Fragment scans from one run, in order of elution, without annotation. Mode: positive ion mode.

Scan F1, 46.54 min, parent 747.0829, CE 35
317.158   0.08
334.918   0.25
689.254   0.29
720.057   1.00
730.703   0.19

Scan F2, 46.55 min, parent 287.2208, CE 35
175.129   0.15
183.785   0.06
223.171   0.13
224.952   0.07
246.159   0.45
255.058   0.15
257.039   0.21
269.231   1.00
270.053   0.12
277.798   0.36

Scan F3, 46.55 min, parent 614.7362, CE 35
392.951   0.11
437.171   0.19
439.401   0.25
463.961   0.10
579.250   0.16
596.259   0.36
597.237   1.00

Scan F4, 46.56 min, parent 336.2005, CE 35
169.064   0.74
195.118   0.55
209.083   0.63
215.248   0.39
273.277   0.92
277.818   1.00

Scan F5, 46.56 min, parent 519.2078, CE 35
243.069   0.59
297.283   0.31
355.860   0.49
372.738   1.00
413.168   0.37
473.399   0.99
474.126   0.85
483.129   0.91
501.004   0.70
515.876   0.42

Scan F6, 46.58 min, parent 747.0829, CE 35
357.104   0.38
513.192   0.79
690.118   0.67
693.116   0.83
709.564   1.00

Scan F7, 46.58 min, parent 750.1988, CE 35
202.225   0.67
494.041   0.47
659.807   0.60
660.532   0.90
677.263   0.30
696.381   0.18
713.037   0.18
723.290   1.00
727.399   0.75
731.961   0.90
733.113   0.90
735.011   0.39
741.092   0.92

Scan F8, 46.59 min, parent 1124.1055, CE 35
918.928   0.70
992.276   1.00

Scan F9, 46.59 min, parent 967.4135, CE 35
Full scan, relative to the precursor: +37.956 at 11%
298.964   0.99
850.671   0.70
957.672   1.00

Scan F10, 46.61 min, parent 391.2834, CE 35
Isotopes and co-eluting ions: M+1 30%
123.035   0.14
148.933   0.86
149.925   1.00
158.891   0.24
166.861   0.19
179.070   0.28
183.182   0.26
239.059   0.12
261.043   0.89
264.277   0.18
267.129   0.95
278.802   0.73
280.215   0.74
289.244   0.10
311.269   0.26
318.874   0.14
329.344   0.32
343.311   0.48
347.326   0.57
357.147   0.34
375.164   0.70
384.435   0.37

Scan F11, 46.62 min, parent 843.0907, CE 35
698.571   1.00
789.250   0.63
807.593   0.48

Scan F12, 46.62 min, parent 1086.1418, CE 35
694.225   1.00
969.084   0.54
1042.347   0.77

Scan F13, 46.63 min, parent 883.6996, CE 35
695.299   1.00

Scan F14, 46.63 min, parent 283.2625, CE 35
86.982   0.04
88.940   0.03
92.959   0.03
106.916   0.04
135.026   0.04
137.164   0.02
168.960   0.03
176.977   0.11
189.003   0.06
200.810   0.03
213.107   0.08
220.986   0.05
223.282   0.02
224.932   0.03
227.194   0.04
237.111   0.07
239.281   0.06
240.978   0.07
242.025   0.02
245.139   0.05
250.068   0.03
265.248   1.00

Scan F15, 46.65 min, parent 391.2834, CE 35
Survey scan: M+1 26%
149.015   1.00
150.035   0.49
167.040   0.11
167.990   0.06
170.203   0.04
180.977   0.05
185.077   0.04
206.924   0.10
278.828   0.40
279.790   0.47
288.176   0.04
294.363   0.05
298.155   0.06
307.064   0.06
311.363   0.05
329.139   0.18
343.202   0.10
348.375   0.11
358.115   0.03
361.239   0.06
374.074   0.21
383.723   0.16

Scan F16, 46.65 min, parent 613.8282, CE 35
218.988   0.54
595.059   0.36
596.252   1.00

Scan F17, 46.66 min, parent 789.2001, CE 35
265.210   0.32
536.435   1.00
660.340   0.26
717.470   0.70
721.138   0.24
742.670   0.65

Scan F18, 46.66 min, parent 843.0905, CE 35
340.202   0.10
514.144   0.19
565.702   0.22
605.778   0.51
790.240   1.00
798.990   0.32
817.036   0.09
820.773   0.12
834.234   0.53

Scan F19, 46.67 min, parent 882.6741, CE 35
765.551   0.89
836.918   1.00
875.219   0.88

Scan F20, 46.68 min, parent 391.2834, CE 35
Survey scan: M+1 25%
148.974   1.00
149.960   0.59
167.114   0.37
168.142   0.22
225.155   0.10
227.250   0.13
237.212   0.13
243.210   0.08
271.222   0.07
278.887   0.59
280.016   0.56
311.333   0.06
326.332   0.10
328.810   0.29
332.779   0.09
342.983   0.14
347.091   0.16
356.950   0.23
359.970   0.10
361.048   0.12
374.213   0.26
374.883   0.22

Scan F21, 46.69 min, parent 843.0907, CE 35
455.529   0.21
510.152   0.11
816.798   1.00

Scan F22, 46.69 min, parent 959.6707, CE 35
476.783   0.63
555.612   0.31
558.927   1.00
737.147   0.08
739.977   0.34
773.602   0.26
788.647   0.32
941.587   0.19

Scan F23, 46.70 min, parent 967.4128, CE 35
943.414   1.00
948.800   0.38

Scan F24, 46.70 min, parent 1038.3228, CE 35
375.111   0.82
820.672   0.44
845.113   0.32
920.763   0.19
1020.884   0.94
1029.333   1.00

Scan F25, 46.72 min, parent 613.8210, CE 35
179.029   0.28
287.280   0.35
328.122   0.13
349.235   0.34
415.370   0.15
455.472   0.15
458.991   0.47
537.218   0.35
568.330   1.00
573.150   0.67
585.720   0.12
595.105   0.66
596.030   0.16

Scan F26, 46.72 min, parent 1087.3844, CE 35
891.173   1.00

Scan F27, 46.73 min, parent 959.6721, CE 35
367.065   1.00
521.900   0.48

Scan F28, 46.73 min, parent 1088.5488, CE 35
365.806   0.24
1007.874   1.00

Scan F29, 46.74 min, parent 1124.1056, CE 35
892.136   0.71
991.733   0.62
1109.049   1.00

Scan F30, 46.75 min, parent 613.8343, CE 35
251.129   0.68
291.347   0.28
393.106   0.26
403.714   0.47
417.373   0.29
442.926   0.39
445.991   0.27
455.260   0.43
459.365   1.00
519.708   0.80
532.425   0.16
549.666   0.15
550.680   0.13
554.835   0.16
578.072   0.50
595.062   0.68
595.726   0.46
605.370   0.42

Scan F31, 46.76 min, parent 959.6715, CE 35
560.976   0.67
648.553   0.63
757.215   0.15
827.812   0.56
831.185   0.25
862.739   0.56
894.225   0.81
916.217   0.12
921.734   1.00
923.475   0.31
943.281   0.49

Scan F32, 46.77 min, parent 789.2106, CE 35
781.566   1.00

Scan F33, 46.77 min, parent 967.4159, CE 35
654.920   0.21
864.675   0.34
877.791   0.19
883.045   1.00
949.886   0.68

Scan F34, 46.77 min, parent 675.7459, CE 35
347.275   0.17
481.218   0.08
605.228   0.29
640.547   0.37
643.705   0.19
667.067   1.00
671.670   0.68

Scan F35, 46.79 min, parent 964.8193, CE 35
511.164   0.23
730.847   1.00
909.500   0.12
910.449   0.89
945.177   0.73
962.899   0.29

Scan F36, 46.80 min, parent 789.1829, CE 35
343.047   0.32
654.685   0.85
744.841   0.22
752.479   0.24
770.609   1.00
773.790   0.77
775.094   0.19
776.325   0.42

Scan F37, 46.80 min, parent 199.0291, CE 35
69.001   0.08
80.920   0.03
82.959   0.08
84.961   0.03
85.962   0.05
90.891   0.03
93.058   0.04
96.996   0.16
99.949   0.05
106.954   0.02
111.015   0.11
114.078   0.02
121.119   0.08
128.025   0.02
135.006   0.02
139.038   0.03
153.069   0.02
157.994   1.00
163.037   0.08
175.963   0.03
180.210   0.05
181.134   0.29

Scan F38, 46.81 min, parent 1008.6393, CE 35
486.299   0.35
579.289   0.53
584.191   0.33
963.730   1.00
977.659   0.58

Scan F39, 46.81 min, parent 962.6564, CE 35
398.770   0.05
690.139   0.04
946.024   1.00

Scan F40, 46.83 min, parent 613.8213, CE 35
224.039   0.74
455.305   0.11
515.164   0.10
517.244   0.08
541.166   0.27
595.158   0.16
595.842   1.00
596.511   0.15

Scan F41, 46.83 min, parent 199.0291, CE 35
81.083   0.14
83.018   0.12
85.965   0.03
95.084   0.10
96.949   0.11
99.032   0.03
101.033   0.02
104.934   0.04
109.026   0.03
110.932   0.11
115.145   0.04
121.087   0.06
135.163   0.03
137.113   0.04
140.095   0.04
141.052   0.03
157.977   1.00
163.204   0.09
177.876   0.05
181.039   0.17
182.110   0.03
189.943   0.09

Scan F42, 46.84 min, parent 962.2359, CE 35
613.347   0.83
944.120   1.00

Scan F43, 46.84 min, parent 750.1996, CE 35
714.267   1.00

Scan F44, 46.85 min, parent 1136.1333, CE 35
898.942   0.87
903.628   0.15
1064.438   0.13
1099.585   1.00

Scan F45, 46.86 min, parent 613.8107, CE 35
174.965   0.10
262.791   0.05
277.989   0.16
313.182   0.24
415.237   0.43
507.353   0.08
567.461   0.08
578.157   0.10
594.744   0.12
595.984   1.00
602.871   0.15

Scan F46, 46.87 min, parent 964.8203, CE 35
300.154   0.17
313.832   0.10
538.601   1.00
548.039   0.09
635.809   0.24
722.633   0.09
838.943   0.13
946.785   0.33

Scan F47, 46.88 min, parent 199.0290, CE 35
68.903   0.07
81.031   0.06
82.927   0.06
84.019   0.04
84.867   0.04
95.006   0.12
96.943   0.12
99.990   0.09
106.902   0.06
109.005   0.03
109.938   0.03
111.064   0.10
121.119   0.07
123.899   0.03
129.030   0.04
135.088   0.09
139.087   0.02
152.874   0.03
156.866   0.02
158.020   1.00
163.099   0.07
181.112   0.27

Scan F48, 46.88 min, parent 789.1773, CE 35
675.003   0.82
745.923   0.72
750.936   1.00
753.070   0.32
760.637   0.89
761.929   0.46
771.219   0.46

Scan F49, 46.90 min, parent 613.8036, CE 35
221.338   0.21
483.163   0.17
591.627   0.28
596.421   1.00

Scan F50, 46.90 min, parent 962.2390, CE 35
465.826   0.88
893.557   0.76
897.762   1.00

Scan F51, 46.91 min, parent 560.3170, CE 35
460.270   0.60
500.110   0.55
504.970   0.90
505.904   0.61
516.154   0.57
541.906   1.00

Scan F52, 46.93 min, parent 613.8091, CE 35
455.151   0.47
491.133   0.73
526.547   0.39
548.680   0.56
558.925   0.50
584.400   1.00
595.273   0.84
597.136   0.43
605.647   0.18

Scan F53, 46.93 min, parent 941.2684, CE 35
320.051   0.39
711.740   1.00
719.689   0.35
833.303   0.19
853.845   0.47
859.942   0.49
904.672   0.56
922.629   0.22

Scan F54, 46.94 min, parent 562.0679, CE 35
309.205   0.57
495.558   0.87
496.907   0.24
501.032   0.48
543.276   1.00

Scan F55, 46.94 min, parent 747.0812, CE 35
655.079   0.16
655.778   0.16
685.727   0.05
703.603   1.00
728.887   0.39

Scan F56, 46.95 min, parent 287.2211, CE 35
175.067   0.14
211.084   0.09
243.083   0.09
246.125   0.07
251.083   0.15
269.159   1.00

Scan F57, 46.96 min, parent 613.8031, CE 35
410.497   0.17
415.106   0.09
439.152   0.22
455.540   0.07
557.224   0.15
567.309   0.26
567.919   0.09
569.279   0.15
578.057   0.57
590.545   0.21
594.387   0.14
596.143   1.00

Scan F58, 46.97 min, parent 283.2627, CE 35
81.059   0.08
109.133   0.04
115.038   0.03
123.009   0.06
132.843   0.07
137.148   0.03
143.059   0.07
177.063   0.12
181.163   0.06
185.093   0.03
199.067   0.11
205.008   0.03
209.178   0.03
221.121   0.07
225.048   0.07
236.856   0.11
238.953   0.10
241.203   0.07
242.056   0.05
247.161   0.35
255.148   0.08
265.251   1.00

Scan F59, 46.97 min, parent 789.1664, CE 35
540.492   0.16
550.707   0.53
724.739   0.19
758.843   0.22
761.742   0.50
766.510   1.00
769.026   0.71
771.378   0.26
775.699   0.13

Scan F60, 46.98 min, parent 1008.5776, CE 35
743.897   0.56
813.664   0.76
873.876   0.21
974.859   1.00

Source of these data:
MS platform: LTQ-FT (Thermo Fisher Scientific)
Sample: blank or medium control
Data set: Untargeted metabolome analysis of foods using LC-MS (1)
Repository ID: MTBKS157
